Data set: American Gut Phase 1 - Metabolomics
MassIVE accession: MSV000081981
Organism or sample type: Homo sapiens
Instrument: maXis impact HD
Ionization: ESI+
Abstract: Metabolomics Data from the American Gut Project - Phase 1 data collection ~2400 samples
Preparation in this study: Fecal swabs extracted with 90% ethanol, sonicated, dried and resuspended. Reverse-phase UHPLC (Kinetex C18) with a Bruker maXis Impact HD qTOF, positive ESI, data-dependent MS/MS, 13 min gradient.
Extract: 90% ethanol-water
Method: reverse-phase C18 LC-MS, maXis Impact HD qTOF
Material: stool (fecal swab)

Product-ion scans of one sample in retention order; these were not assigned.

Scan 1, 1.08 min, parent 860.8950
<peaks>
• 125.9916/4
• 126.0121/43
• 127.0143/4
• 175.0855/3
• 192.0494/3
• 198.0360/9
• 227.0592/6
• 245.0712/100
• 245.1607/4
• 246.0707/14
• 247.0645/7
• 247.1264/39
• 248.1442/3
• 252.1127/3
• 360.9670/7
</peaks>

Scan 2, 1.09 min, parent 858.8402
<peaks>
• 118.0856/7
• 126.0112/16
• 127.0171/4
• 227.0623/5
• 245.0231/4
• 245.0695/100
• 246.0706/10
• 247.0634/9
• 247.1273/26
• 360.9651/5
</peaks>

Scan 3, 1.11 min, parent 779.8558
<peaks>
• 120.0800/33
• 166.0857/100
• 167.0894/11
• 360.9674/4
• 779.8541/4
</peaks>

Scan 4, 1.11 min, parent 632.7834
<peaks>
• 192.0522/7
• 233.0555/49
• 234.0588/6
• 318.9575/6
• 360.9679/100
• 361.9713/13
• 487.8731/8
• 614.7786/9
• 632.7885/7
</peaks>

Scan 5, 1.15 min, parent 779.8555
<peaks>
• 120.0801/42
• 166.0859/100
• 167.0889/12
• 233.0550/4
• 360.9681/6
• 779.8535/3
</peaks>

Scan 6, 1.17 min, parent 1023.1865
<peaks>
• 166.0822/12
• 189.0686/8
• 233.0567/13
• 272.9546/12
• 314.9580/21
• 316.9703/9
• 352.9074/9
• 360.9736/18
• 373.2563/8
• 409.9717/8
• 445.8796/9
• 608.7318/10
• 626.7483/11
• 632.7957/8
• 633.7517/100
• 633.8347/9
• 634.2468/15
• 644.7408/9
</peaks>

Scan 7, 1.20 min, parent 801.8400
<peaks>
• 186.1577/5
• 188.0624/5
• 189.1224/11
• 233.0575/5
• 234.0527/5
• 263.0356/5
• 314.9620/7
• 426.8448/5
• 535.8491/6
• 628.8400/4
• 633.7667/5
• 636.4732/4
• 636.7566/100
• 637.7714/14
• 638.7720/7
• 644.7371/6
• 645.7837/10
• 770.8181/5
</peaks>

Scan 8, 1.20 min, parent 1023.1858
<peaks>
• 147.0542/5
• 166.0872/8
• 192.0544/6
• 233.0470/6
• 234.0611/6
• 308.1540/5
• 314.9579/26
• 317.9497/8
• 360.9717/19
• 480.8227/7
• 494.8405/7
• 517.7974/5
• 633.7551/100
• 633.9277/6
• 634.2596/7
• 634.6941/5
• 635.7416/7
• 648.7759/6
</peaks>

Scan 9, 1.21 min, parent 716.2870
<peaks>
• 100.0748/100
• 101.0808/7
• 233.0547/7
• 314.9654/11
• 360.9669/19
• 361.9718/6
• 433.9128/4
• 559.8105/4
• 587.8003/4
• 614.7814/4
• 633.7535/15
• 644.7563/6
</peaks>

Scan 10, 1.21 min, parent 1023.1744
<peaks>
• 166.0870/10
• 189.0669/6
• 233.0569/6
• 314.9590/33
• 315.9699/9
• 360.9679/8
• 388.1499/5
• 390.4171/7
• 441.8812/8
• 487.8497/6
• 525.7990/5
• 559.9728/5
• 633.7534/100
• 634.2172/7
• 634.2582/14
• 634.7486/10
• 644.7587/8
• 936.8942/10
</peaks>

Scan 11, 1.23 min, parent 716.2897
<peaks>
• 100.0750/100
• 101.0811/5
• 103.1240/3
• 233.0562/15
• 307.0075/4
• 314.9618/13
• 360.9643/13
• 487.8741/4
• 559.8049/6
• 587.8008/11
• 614.7747/7
• 632.7866/5
• 633.7540/7
• 634.2507/4
• 644.7485/5
</peaks>

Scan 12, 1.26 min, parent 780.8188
<peaks>
• 120.0801/43
• 121.0835/4
• 166.0856/100
• 167.0895/11
• 360.9677/5
</peaks>

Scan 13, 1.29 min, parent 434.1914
<peaks>
• 120.0792/5
• 127.0875/9
• 130.1271/5
• 146.0238/5
• 169.0986/28
• 187.0491/7
• 201.0668/10
• 206.0576/5
• 211.1621/6
• 240.0472/9
• 247.1579/9
• 256.1117/7
• 294.1475/5
• 301.1787/9
• 323.1451/7
• 372.1655/5
• 392.9536/6
• 434.1895/100
</peaks>

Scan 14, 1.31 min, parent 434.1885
<peaks>
• 120.0848/6
• 127.1245/5
• 146.0539/5
• 156.1453/4
• 159.0565/6
• 169.0968/8
• 170.0611/4
• 201.0704/10
• 266.0978/4
• 306.1271/10
• 314.9763/5
• 321.1789/5
• 323.1614/8
• 372.9051/4
• 382.8878/5
• 392.1803/9
• 408.8666/4
• 434.1907/100
</peaks>

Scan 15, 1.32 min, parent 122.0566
<peaks>
• 95.0765/7
• 104.0570/16
• 105.0694/5
• 116.9616/8
• 120.0777/4
• 122.0570/100
</peaks>

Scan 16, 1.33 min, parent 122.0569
<peaks>
• 93.0408/3
• 94.0734/3
• 103.0549/3
• 104.0586/5
• 120.0701/2
• 122.0561/100
</peaks>

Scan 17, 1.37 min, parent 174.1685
<peaks>
• 84.9575/7
• 86.0956/100
• 87.9568/7
• 100.0769/13
• 103.1240/8
• 114.0906/26
• 125.9830/9
• 130.0947/7
• 131.1212/17
• 132.1268/8
• 144.9737/12
• 146.0492/7
• 147.9534/8
• 156.1366/87
• 157.1398/16
• 158.1436/12
• 169.9508/9
• 174.1683/65
</peaks>

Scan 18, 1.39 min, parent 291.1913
<peaks>
• 117.0268/10
• 145.1308/13
• 146.0819/6
• 174.0382/8
• 178.1245/8
• 180.1141/6
• 191.0275/11
• 195.1104/9
• 213.0647/7
• 229.0915/7
• 231.0738/8
• 233.9008/6
• 237.1578/100
• 239.1664/7
• 249.1848/9
• 255.1699/8
• 260.0233/11
• 273.1026/8
</peaks>

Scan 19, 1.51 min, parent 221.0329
<peaks>
• 83.0436/5
• 84.9606/5
• 86.0935/6
• 102.9645/5
• 119.0478/12
• 122.0565/100
• 123.0601/4
• 139.0069/4
• 140.0653/7
• 142.9911/5
• 148.0474/4
• 174.0833/4
• 175.0285/4
• 175.0890/5
• 178.1216/6
• 202.8507/7
• 206.1137/7
• 221.0335/8
</peaks>

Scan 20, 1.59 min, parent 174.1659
<peaks>
• 86.0958/88
• 87.0987/5
• 100.0728/5
• 103.1212/17
• 131.1175/4
• 156.1369/100
• 157.1418/12
• 174.1685/74
</peaks>

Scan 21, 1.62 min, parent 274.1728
<peaks>
• 86.0938/18
• 126.0163/12
• 127.0848/9
• 128.0710/10
• 128.1106/30
• 145.1328/100
• 146.1328/16
• 150.1033/9
• 173.1640/15
• 177.0042/9
• 186.0533/10
• 211.1067/9
• 211.1465/20
• 216.1130/9
• 256.1034/12
• 256.1660/13
• 257.1413/30
• 274.1768/98
</peaks>

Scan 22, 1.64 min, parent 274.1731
<peaks>
• 84.0468/11
• 99.0487/8
• 128.1057/27
• 145.1332/84
• 151.1186/10
• 152.1055/12
• 155.1269/10
• 157.9861/8
• 203.1412/10
• 211.1264/10
• 211.1473/18
• 212.1475/8
• 223.9546/8
• 226.8836/10
• 256.1072/18
• 257.1074/8
• 262.0780/11
• 274.1766/100
</peaks>

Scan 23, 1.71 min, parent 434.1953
<peaks>
• 112.0355/71
• 113.1059/59
• 120.0869/90
• 147.1723/80
• 165.0507/59
• 169.0970/84
• 171.1142/59
• 183.0553/59
• 201.0636/100
• 235.0567/86
• 246.1279/92
• 266.1043/63
• 303.1800/69
• 306.1263/73
• 322.1506/65
• 337.1388/67
• 392.1786/63
• 416.1418/69
</peaks>

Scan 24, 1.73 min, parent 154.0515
<peaks>
• 92.0477/71
• 100.0794/74
• 116.9309/100
• 127.0319/83
• 135.9406/50
• 136.1139/38
• 140.0372/83
</peaks>

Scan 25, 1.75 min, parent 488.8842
<peaks>
• 116.0736/8
• 142.9314/6
• 155.9738/9
• 172.0385/9
• 193.0586/13
• 218.1795/11
• 225.0058/8
• 235.0730/100
• 236.0791/7
• 241.0558/7
• 244.9200/7
• 260.0059/6
• 268.8752/7
• 277.1294/7
• 317.9491/7
• 319.9691/6
• 361.9785/11
• 441.7794/7
</peaks>

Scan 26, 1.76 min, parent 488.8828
<peaks>
• 155.0362/6
• 193.0610/14
• 194.0555/7
• 233.0345/9
• 235.0704/100
• 236.0663/6
• 239.0355/7
• 281.0895/6
• 305.0735/6
• 312.9805/6
• 339.9265/6
• 357.1089/5
• 376.0534/11
• 399.1285/9
• 400.0382/8
• 410.9838/8
• 430.0544/5
• 445.8831/5
</peaks>

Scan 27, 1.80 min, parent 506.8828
<peaks>
• 85.0870/12
• 103.1094/11
• 162.1347/8
• 164.9915/7
• 175.0316/10
• 192.0407/6
• 193.0638/14
• 202.9331/7
• 230.0805/7
• 235.0704/100
• 236.0774/8
• 269.1093/7
• 332.1319/7
• 343.0999/7
• 383.0014/6
• 393.0937/12
• 424.9047/7
• 488.8795/15
</peaks>

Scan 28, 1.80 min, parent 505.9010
<peaks>
• 148.0646/6
• 185.0695/6
• 187.0716/5
• 193.0584/19
• 225.0453/7
• 235.0713/100
• 236.0751/9
• 252.0572/5
• 293.1109/7
• 298.1128/5
• 328.0887/5
• 348.0845/7
• 350.1213/8
• 375.1962/7
• 411.8849/5
• 426.8993/6
• 447.1165/6
• 488.8736/18
</peaks>

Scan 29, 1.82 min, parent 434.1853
<peaks>
• 87.0404/3
• 127.0845/8
• 151.0895/4
• 169.0951/6
• 199.0843/3
• 201.0695/6
• 212.1715/3
• 235.0576/4
• 240.1718/3
• 267.1836/4
• 272.1401/4
• 306.1491/3
• 307.1316/3
• 325.1490/4
• 374.1613/4
• 392.1890/4
• 416.1694/5
• 434.1870/100
</peaks>

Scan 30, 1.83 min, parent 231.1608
<peaks>
• 85.0642/22
• 86.0974/100
• 87.0948/45
• 98.0940/21
• 128.1060/80
• 129.1114/17
• 130.0869/20
• 144.9570/20
• 145.1396/29
• 148.0867/32
• 169.0336/20
• 171.1447/17
• 185.1026/32
• 188.0865/17
• 195.1469/25
• 195.9058/43
• 196.1371/59
• 197.7793/32
</peaks>
